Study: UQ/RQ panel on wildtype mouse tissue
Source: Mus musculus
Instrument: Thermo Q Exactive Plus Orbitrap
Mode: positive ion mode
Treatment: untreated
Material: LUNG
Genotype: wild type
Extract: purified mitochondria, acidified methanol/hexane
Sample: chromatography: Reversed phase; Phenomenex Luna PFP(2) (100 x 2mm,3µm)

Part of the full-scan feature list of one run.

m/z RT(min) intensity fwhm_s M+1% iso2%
916.742 5.25 1.2e5 5 - -
624.632 5.27 1.3e5 7 42 9
906.784 5.27 1.0e5 6 - -
932.798 5.27 7.6e4 6 - -
937.752 5.27 7.2e4 12 78 -
942.757 5.28 1.4e5 6 82 54
911.737 5.28 1.1e5 13 - -
636.631 5.30 4.1e5 6 49 -
618.620 5.30 2.9e5 6 43 19
633.629 5.30 8.3e4 6 49 16
885.712 5.30 7.6e4 2 - -
655.601 5.32 8.5e4 6 - -
864.768 5.34 2.3e5 14 - -
638.657 5.34 1.7e5 16 - -
865.786 5.34 1.3e5 4 - -
617.588 5.34 7.9e4 13 - -
870.726 5.36 1.3e5 12 - -
843.707 5.36 1.3e5 11 56 -
838.758 5.36 1.2e5 3 - -
814.686 5.36 6.9e4 10 65 -
684.204 5.38 2.7e6 4 66 51
685.415 5.38 1.5e5 14 - -
705.132 5.38 1.0e5 4 65 63
922.753 5.38 7.5e4 15 - -
615.579 5.39 8.1e5 13 44 -
793.613 5.40 1.4e5 5 - -
865.765 5.40 9.4e4 4 - -
855.751 5.40 8.0e4 13 52 -
871.708 5.40 7.7e4 8 - -
895.734 5.41 2.8e5 14 59 -
890.782 5.41 2.4e5 14 - -
866.723 5.41 1.7e5 14 - -
794.616 5.41 1.4e5 4 42 -
840.707 5.41 1.0e5 10 - -
710.631 5.41 7.3e4 3 53 -
912.760 5.42 1.5e5 17 - -
726.595 5.42 1.3e5 4 - -
631.544 5.42 1.1e5 10 - -
647.419 5.42 7.1e4 5 53 -
676.663 5.42 6.6e4 9 49 -
886.750 5.43 2.0e5 6 - -
891.709 5.43 1.6e5 2 - -
887.769 5.43 1.2e5 7 - -
628.375 5.44 2.4e5 5 41 10
841.695 5.46 1.9e5 9 50 -
639.662 5.46 7.6e4 14 19 -
862.753 5.47 4.6e5 7 58 -
836.736 5.47 2.3e5 7 51 -
865.788 5.47 7.7e4 6 - -
608.640 5.47 7.6e4 4 42 -
650.646 5.48 2.5e6 7 44 11
867.709 5.48 3.8e5 9 63 -
672.627 5.48 2.4e5 7 52 13
968.778 5.48 1.0e5 8 72 -
871.699 5.48 6.7e4 6 - -
632.635 5.49 1.7e6 7 46 13
888.770 5.49 4.5e5 8 60 -
919.749 5.49 3.7e5 9 57 -
914.793 5.49 2.3e5 7 60 73
614.625 5.49 1.3e5 75 - -
620.438 5.49 1.2e5 294 34 -
891.800 5.49 1.2e5 4 - -
893.725 5.50 4.6e5 9 - -
699.597 5.50 2.3e5 5 54 20
721.582 5.50 1.0e5 5 - -
917.818 5.50 8.4e4 3 - -
909.694 5.51 9.8e4 14 63 -
918.755 5.53 4.1e5 7 - -
892.733 5.53 3.2e5 14 - -
923.716 5.53 1.6e5 7 68 -
939.672 5.53 1.4e5 7 62 37
897.708 5.53 1.4e5 12 61 -
913.655 5.53 1.2e5 4 - -
944.771 5.54 4.0e5 5 67 34
949.725 5.54 1.4e5 5 71 40
965.693 5.54 1.2e5 6 62 39
878.759 5.54 6.7e4 4 68 -
925.713 5.58 6.5e4 11 - -
812.653 5.61 2.0e5 5 69 26
795.631 5.61 2.0e5 6 54 20
816.712 5.61 1.2e5 7 42 -
790.696 5.61 7.3e4 6 60 -
833.580 5.62 6.3e4 5 - -
893.702 5.63 1.0e5 4 - -
868.739 5.64 5.2e5 11 64 -
899.711 5.64 3.3e5 6 65 22
842.723 5.64 2.8e5 8 62 -
915.670 5.64 2.3e5 7 65 29
873.695 5.64 2.3e5 7 63 18
889.645 5.64 1.5e5 5 72 31
847.676 5.64 1.1e5 7 - -
863.633 5.64 9.0e4 8 67 -
894.752 5.65 7.2e5 10 - -
866.787 5.66 1.3e5 14 - -
872.744 5.66 1.0e5 13 - -
970.791 5.66 7.3e4 10 69 41
652.661 5.71 2.1e5 9 47 10
898.759 5.72 1.1e5 14 - -
914.783 5.72 9.4e4 16 - -
664.653 5.72 8.1e4 7 53 24
926.723 5.72 6.3e4 10 - -
892.806 5.73 1.7e5 15 - -
889.781 5.73 6.7e4 5 - -
893.727 5.76 1.3e5 10 - -
915.691 5.76 9.6e4 5 - -
916.819 5.77 1.6e5 7 63 73
647.419 5.77 6.6e4 6 49 33
890.790 5.78 3.4e5 10 58 -
692.694 5.78 1.0e5 7 50 -
864.770 5.80 2.6e5 9 57 -
895.749 5.83 5.4e5 19 - -
915.681 5.86 2.7e5 7 - -
911.713 5.86 7.5e4 18 62 -
946.787 5.88 4.3e5 6 70 35
920.771 5.89 7.3e5 10 70 34
951.742 5.89 2.3e5 6 72 33
925.725 5.90 4.3e5 8 66 -
941.698 5.90 4.0e5 9 69 34
967.712 5.90 2.0e5 6 71 40
685.396 5.90 1.6e5 80 - -
916.667 5.90 1.2e5 4 - -
636.668 5.90 6.4e4 6 50 -
870.755 5.98 9.4e5 11 - -
875.710 5.98 7.6e5 10 62 22
844.740 5.98 5.9e5 9 60 24
849.695 5.98 4.3e5 7 59 19
818.724 5.98 2.9e5 7 56 21
872.765 5.98 2.2e5 12 - -
823.678 5.98 2.0e5 7 59 18
678.677 5.98 7.2e4 8 48 16
660.668 5.99 8.0e4 7 49 14
896.770 6.00 1.0e6 9 66 -
901.725 6.00 9.4e5 7 62 23
792.714 6.00 1.0e5 6 55 -
797.664 6.00 6.6e4 7 52 18
917.697 6.01 6.1e5 8 64 30
865.665 6.01 3.1e5 9 55 31
839.650 6.01 1.5e5 7 54 28
920.690 6.01 6.8e4 5 - -
895.725 6.02 1.0e5 8 - -
813.632 6.02 6.3e4 6 75 -
758.223 6.04 1.2e6 7 73 63
871.759 6.04 5.8e5 11 - -
891.681 6.04 5.1e5 10 66 32
873.773 6.04 7.9e4 12 - -
933.666 6.06 6.7e4 11 67 -
808.660 6.12 2.3e5 6 57 -
922.788 6.16 4.5e5 17 77 37
892.830 6.19 9.6e4 6 - -
884.777 6.22 1.0e5 7 64 -
858.762 6.23 1.3e5 7 54 25
879.686 6.23 6.4e4 6 - -
863.713 6.24 7.3e4 7 - -
948.804 6.31 2.2e5 8 76 42
969.728 6.31 1.2e5 9 76 41
953.757 6.32 2.0e5 7 64 30
943.715 6.33 2.7e5 16 69 39
927.740 6.34 4.4e5 7 66 -
640.589 6.34 1.8e5 36 44 -
612.606 6.34 9.7e4 6 45 -
903.741 6.40 1.0e6 10 63 21
919.714 6.41 7.5e5 9 63 28
601.525 6.41 1.2e5 6 41 -
634.454 6.41 8.0e4 308 43 -
898.786 6.42 1.2e6 8 63 26
872.771 6.44 1.6e6 10 61 22
877.726 6.44 1.2e6 11 62 20
846.755 6.44 8.8e5 8 57 21
851.710 6.44 6.2e5 10 60 18
867.684 6.47 4.7e5 10 59 28
893.700 6.48 9.5e5 11 61 30
820.739 6.48 3.0e5 9 60 20
825.695 6.48 2.5e5 8 62 18
841.670 6.48 2.1e5 8 68 27
794.729 6.50 6.7e4 6 53 -
935.685 6.52 6.6e4 17 66 55
955.772 6.58 9.3e4 22 - -
668.620 6.60 2.8e5 26 45 -
610.576 6.60 1.1e5 25 - -
924.804 6.62 3.1e5 9 69 -
929.757 6.62 2.3e5 12 65 26
950.824 6.62 1.1e5 9 82 47
639.611 6.62 7.0e4 27 - -
945.730 6.63 1.5e5 12 68 30
638.607 6.65 1.6e5 26 - -
926.815 6.65 9.6e4 10 37 -
697.655 6.69 9.1e4 23 - -
886.791 6.71 2.0e5 7 58 33
891.741 6.71 1.5e5 7 69 -
860.772 6.72 2.4e5 7 58 25
865.727 6.72 1.9e5 7 64 -
881.697 6.72 1.5e5 6 58 33
907.715 6.72 1.3e5 7 61 -
839.714 6.73 8.3e4 7 59 -
834.755 6.74 1.1e5 7 58 29
612.611 6.82 1.5e5 96 48 -
931.770 6.87 8.6e4 9 66 24
905.757 6.88 1.1e6 9 62 20
921.731 6.88 8.5e5 6 62 29
947.742 6.88 7.3e4 11 61 29
